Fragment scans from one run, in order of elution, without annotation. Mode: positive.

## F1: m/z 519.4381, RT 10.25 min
mz,intensity
519.4390,999
517.3386,83
319.2389,37
226.9500,32
516.3558,32
436.9767,29
429.3681,28
364.2966,26
161.1341,25
179.0320,23
341.1972,23
463.0482,23
516.7966,23
354.9945,22
404.9898,22
80.9393,21
129.9835,21
216.9148,21
517.4080,21
312.9894,20
317.2036,20
517.2853,20
346.9790,19
381.1963,17
313.9851,16
318.9315,16
201.1418,15
386.9883,15
430.3842,15
506.4010,15

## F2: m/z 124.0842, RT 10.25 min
mz,intensity
124.0861,999
78.9366,12
84.0576,10
83.0556,8

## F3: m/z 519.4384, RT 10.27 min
mz,intensity
519.4369,999
517.3651,63
383.0120,52
226.9511,45
320.2614,36
319.2626,33
516.3450,33
404.9155,31
353.0901,28
163.0711,25
270.3318,25
516.8164,24
319.0337,24
470.3269,23
475.9778,23
286.9869,21
384.1838,21
473.2007,20
451.0022,19
516.4896,19
500.7955,17
499.5060,17
185.0756,16
516.3910,16
205.0139,15
267.9289,14
283.9609,14
313.1560,14

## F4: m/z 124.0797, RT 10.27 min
mz,intensity
83.0605,999
84.0552,400

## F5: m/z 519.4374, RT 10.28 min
mz,intensity
519.4370,999
517.3713,122
90.9820,54
517.3344,46
517.2892,41
516.2992,39
216.9187,37
163.0195,35
226.9467,35
298.3468,35
315.1849,34
269.0755,30
184.2184,29
516.3548,29
245.0819,27
246.0733,27
351.2122,27
80.9460,26
245.0008,26
362.2030,26
516.3972,26
258.0056,25
385.9687,25
510.2916,25
516.2535,25
516.4415,25
298.3315,22
300.3536,22
320.2651,22
501.5378,22
315.9622,21
449.9296,21
298.9685,20
348.9853,20
452.1555,20
455.2321,20

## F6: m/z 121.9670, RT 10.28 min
mz,intensity
121.9660,999
103.9540,84

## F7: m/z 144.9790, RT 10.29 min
mz,intensity
121.9652,999
144.9817,287
131.9611,116
123.9652,35
117.9778,28
122.9673,25

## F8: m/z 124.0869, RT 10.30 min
mz,intensity
124.0863,999
84.0788,6

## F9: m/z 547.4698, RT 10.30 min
mz,intensity
298.3448,999
547.4681,818
545.3652,375
276.9396,275
319.2679,262
284.2935,256
299.3654,250
424.2469,212
499.1733,212
345.2476,200
480.9867,181
545.2147,181
140.0688,169
296.9514,156
418.9892,156
501.2641,156
296.3315,150
343.8944,150
273.0911,144
545.5084,144
176.0316,131
331.2220,131
545.3107,131
332.0237,125
413.2186,119
491.2872,119
513.4283,119
176.0706,112
431.8757,112
545.4027,112
545.4325,112
544.1838,106
284.8169,100
544.4121,100

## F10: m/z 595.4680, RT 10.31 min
mz,intensity
595.4662,999
313.2143,384
226.9504,375
158.9626,303
294.9373,228
328.2368,156
327.2292,147
592.5551,132
362.9372,123
364.4008,105
486.9754,102
528.9883,102
326.8716,96
504.9221,96
527.9404,96
593.3416,96
593.5665,96
314.1992,90
140.0676,87
394.8925,84
311.2535,78
544.9896,78
300.9633,72
430.9028,72
461.8737,72
80.9464,69
265.2769,69
461.9738,69
512.0247,69
222.9726,66
278.1367,66
286.9040,66
308.2682,66
315.2115,66
362.9742,66
574.5533,66

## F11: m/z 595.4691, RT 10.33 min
mz,intensity
595.4700,999
327.2238,358
313.2108,328
226.9517,250
158.9652,226
592.5708,127
430.9106,118
428.9690,101
328.2303,85
182.9844,82
314.2198,80
322.0404,80
311.2882,75
135.1145,73
445.2329,71
247.2468,68
528.9838,66
563.5239,66
593.5731,61
265.2660,59
313.2731,59
362.9235,59
353.1781,54
423.2420,54
90.9692,52
226.9147,52
237.1136,52
312.2972,52
392.9369,52
393.8780,52
552.9607,52
592.5276,49
160.9567,47
593.1706,47
204.9169,45
268.2934,45

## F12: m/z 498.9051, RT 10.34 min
mz,intensity
226.9515,999
158.9651,381
90.9755,305
227.9528,158
399.2328,155
294.9460,129
226.9798,120
362.9304,103
250.1026,85
290.1310,79
228.9292,76
496.2439,76
478.1731,73
152.9675,70
200.9510,64
336.8452,62
496.3200,62
219.1444,59
294.9948,59
413.2234,56
159.9653,53
237.1074,53
311.1954,53
363.8962,53
366.1429,53
496.9994,53
184.9876,50
319.0720,47

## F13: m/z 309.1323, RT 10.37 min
mz,intensity
309.1312,999
307.1544,154
193.1726,69
263.9618,48
226.9509,44
240.9662,42
243.0249,42
109.0985,39
172.9787,37
265.2500,35

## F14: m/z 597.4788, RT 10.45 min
mz,intensity
226.9521,999
597.4868,646
158.9674,319
595.4777,182
362.9290,132
368.9583,116
527.2533,92
294.9391,71
376.9555,71
90.9739,69
137.0431,69
258.9714,69
434.9089,69
327.2320,66
447.1992,63
594.5705,63
211.1224,61
266.2511,61
269.3008,61
148.9849,58
210.9914,58
269.1340,58
362.8875,58
417.9636,58
448.9372,58
490.9388,58
306.0074,55
341.2349,55
211.8095,53
254.9507,53
313.2221,53
462.1298,53
526.9432,53
473.0142,50
391.0133,47
471.3434,47

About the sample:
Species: Homo sapiens
Instrument: impact
This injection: time: day 2; material: feces; method: C18 reverse phase, ESI positive, Maxis Impact HD; clinical group: healthy; extract: ethanol-water (9:1)
Project: Malawi Legume Study
MassIVE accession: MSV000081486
